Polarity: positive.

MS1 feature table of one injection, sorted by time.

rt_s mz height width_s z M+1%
181 751.044 6.3e3 2 - -
181 507.775 6.1e3 2 2 58
181 508.929 5.7e3 2 - -
182 666.546 4.3e4 4 - -
182 666.745 3.6e4 4 - -
182 666.944 2.3e4 3 - -
182 874.392 2.3e4 2 - -
182 832.924 1.8e4 2 2 64
182 833.175 1.5e4 2 - -
182 437.703 1.1e4 1 - -
182 563.286 1.1e4 2 2 81
182 304.788 1.0e4 1 - -
182 393.557 7.5e3 1 - -
182 667.343 7.3e3 3 - -
182 674.137 6.6e3 3 - -
182 674.539 6.4e3 3 - -
182 608.385 2.5e4 2 - -
182 456.675 2.2e4 2 - -
182 783.854 2.0e4 2 2 78
182 613.338 1.7e4 2 - -
182 535.553 8.7e3 2 3 86
182 652.027 8.1e3 2 3 109
182 547.774 7.4e3 2 2 110
182 553.951 2.1e4 3 3 107
182 830.921 5.9e3 2 - -
183 650.821 1.2e4 3 2 66
183 650.571 8.2e3 3 2 115
183 488.265 7.8e3 2 1 45
183 566.264 5.7e3 3 - -
183 274.137 2.4e4 2 2 35
183 547.262 8.5e3 2 - -
183 549.828 7.9e3 2 2 58
183 527.765 2.5e4 2 2 75
183 579.839 6.3e3 2 2 73
184 399.939 5.4e4 2 2 35
184 400.194 4.5e4 2 - -
184 798.865 2.3e4 2 2 74
184 678.863 1.3e4 2 2 69
184 545.566 1.3e4 1 - -
184 527.589 9.8e3 2 1 39
184 400.691 8.8e3 2 - -
184 817.841 6.8e3 2 - -
184 809.853 6.0e3 2 - -
184 726.012 5.9e3 2 - -
184 646.835 4.8e4 2 2 55
184 645.077 4.2e4 2 2 42
184 689.311 4.1e4 2 - -
184 689.109 3.8e4 2 1 20
184 540.040 2.8e4 2 - -
184 644.825 2.8e4 2 2 117
184 646.576 2.7e4 2 2 109
184 689.709 2.5e4 2 - -
184 503.279 1.8e4 2 - -
184 859.426 1.7e4 2 3 120
184 860.880 1.6e4 2 - -
184 719.377 1.3e4 2 3 83
184 862.429 9.8e3 3 - -
184 540.546 8.1e3 2 - -
184 575.891 7.5e3 2 - -
184 656.322 6.6e3 2 - -
184 654.817 6.4e3 3 - -
184 861.385 3.4e4 2 2 53
184 689.514 3.2e4 2 - -
184 861.134 3.2e4 2 2 79
184 539.790 2.5e4 3 2 73
184 688.911 1.8e4 2 1 69
184 408.211 1.1e4 2 1 22
184 573.301 6.1e3 2 2 81
185 496.588 2.7e4 2 3 78
185 443.769 1.4e4 2 2 60
185 609.561 1.0e4 2 2 93
185 370.667 6.9e3 2 - -
185 744.875 6.3e3 2 - -
185 509.236 5.8e3 2 3 85
185 481.234 5.9e4 2 3 76
185 491.933 2.0e4 2 - -
185 721.344 1.7e4 2 2 71
185 810.767 1.5e4 2 3 151
185 505.764 1.1e4 2 - -
185 609.803 1.0e4 2 - -
185 818.435 9.7e3 2 1 40
185 627.666 9.3e3 3 3 60
185 502.900 9.2e3 2 - -
185 494.219 8.1e3 1 - -
185 484.245 6.6e3 2 - -
185 662.804 6.5e3 1 2 68
185 491.257 3.4e4 2 3 86
185 736.876 2.6e4 2 2 71
185 834.976 1.8e4 2 2 89
185 736.381 1.6e4 3 - -
185 569.640 1.5e4 2 - -
185 427.481 1.5e4 2 2 43
185 427.731 1.4e4 2 - -
185 504.234 1.2e4 2 3 49
185 570.306 7.1e3 2 - -
185 652.410 2.1e4 2 1 26
185 657.362 1.3e4 2 1 32
185 627.323 7.2e3 2 - -
186 674.904 3.6e4 2 - -
186 675.105 3.4e4 1 - -
186 843.626 3.1e4 2 - -
186 843.375 2.8e4 2 2 81
186 675.304 2.7e4 2 - -
186 675.503 1.8e4 2 - -
186 844.126 1.5e4 2 - -
186 843.124 1.5e4 2 - -
186 541.287 1.1e4 2 2 84
186 675.701 1.0e4 3 - -
186 611.825 6.2e3 2 - -
186 459.749 1.4e4 2 - -
186 723.368 7.5e3 2 - -
186 808.442 2.0e4 2 2 90
186 451.769 1.6e4 2 - -
186 590.818 1.5e4 2 1 26
186 551.946 1.0e4 2 - -
186 530.615 5.8e3 2 - -
187 726.342 1.5e4 2 2 69
187 243.206 1.2e4 3 - -
187 639.812 8.9e3 2 2 79
187 988.465 6.0e3 2 - -
187 451.217 5.2e4 1 1 20
187 552.810 1.4e4 2 - -
187 506.520 5.7e4 2 - -
187 489.735 5.6e4 2 2 57
187 506.267 5.3e4 2 2 64
187 470.983 3.6e4 2 - -
187 675.020 2.9e4 2 3 61
187 962.493 2.0e4 2 1 50
187 481.750 2.0e4 2 2 59
187 984.473 1.8e4 2 1 52
187 507.020 1.4e4 2 - -
187 840.950 9.1e3 2 2 64
187 461.753 9.1e3 2 - -
187 500.724 8.0e3 2 - -
187 471.486 7.5e3 1 - -
187 321.499 7.1e3 2 3 73
187 585.843 6.5e3 2 2 76
187 515.752 6.4e3 2 2 78
187 576.805 6.2e3 2 2 50
187 503.734 5.7e3 2 - -
188 680.358 4.4e4 2 1 30
188 422.553 7.9e3 2 3 71
188 672.767 7.7e3 2 - -
188 516.005 7.2e3 2 - -
188 443.762 5.7e3 2 - -
188 521.281 1.3e4 2 2 52
188 279.205 6.3e3 2 - -
188 633.326 5.9e3 3 - -
188 692.862 6.5e3 2 2 80
189 377.253 2.4e4 2 2 42
189 696.435 1.6e4 2 1 32
189 526.313 1.1e4 2 - -
189 701.079 9.8e3 2 3 160
189 273.166 9.1e3 5 - -
189 526.065 8.0e3 2 - -
189 526.560 6.4e3 2 - -
189 612.323 1.8e4 2 2 68
189 724.842 9.5e3 2 - -
189 255.942 8.2e3 7 - -
190 572.833 3.6e4 2 2 59
190 239.088 1.2e4 3 - -
190 549.816 1.1e4 2 2 41
190 557.939 1.3e4 2 - -
190 229.139 1.2e4 3 - -
190 394.873 8.9e3 2 3 67
190 521.021 6.3e3 3 - -
190 520.774 5.8e3 3 - -
190 541.616 2.7e4 2 3 54
190 358.712 1.1e4 2 - -
190 551.531 9.3e3 3 2 41
190 734.705 7.0e3 2 3 114
190 535.618 1.7e4 2 3 79
190 551.279 7.1e3 3 2 97
190 744.366 6.8e3 2 2 90
191 569.274 4.4e4 2 3 93
191 464.284 4.1e4 2 2 47
191 327.719 3.3e4 2 2 33
191 420.768 2.6e4 2 2 41
191 654.428 1.2e4 2 1 30
191 840.525 1.1e4 2 1 52
191 556.323 1.0e4 2 2 69
191 853.400 8.4e3 2 2 84
191 293.500 6.9e3 2 - -
191 673.350 9.3e3 3 1 29
191 528.276 8.9e3 2 - -
191 439.744 8.3e3 2 - -
191 745.408 8.1e3 2 - -
191 322.511 7.1e3 2 3 55
191 612.880 6.4e3 2 2 64
191 506.295 5.3e4 2 1 26
191 740.460 1.3e4 2 - -
191 370.737 6.8e3 2 - -
192 574.309 6.1e3 3 - -
192 286.227 1.6e4 2 2 40
192 458.205 8.1e3 2 - -
192 672.348 8.1e3 2 3 74
192 566.248 5.8e3 2 - -
193 430.243 1.6e4 2 1 25
193 657.329 6.7e3 2 3 96
193 184.001 8.6e3 8 - -
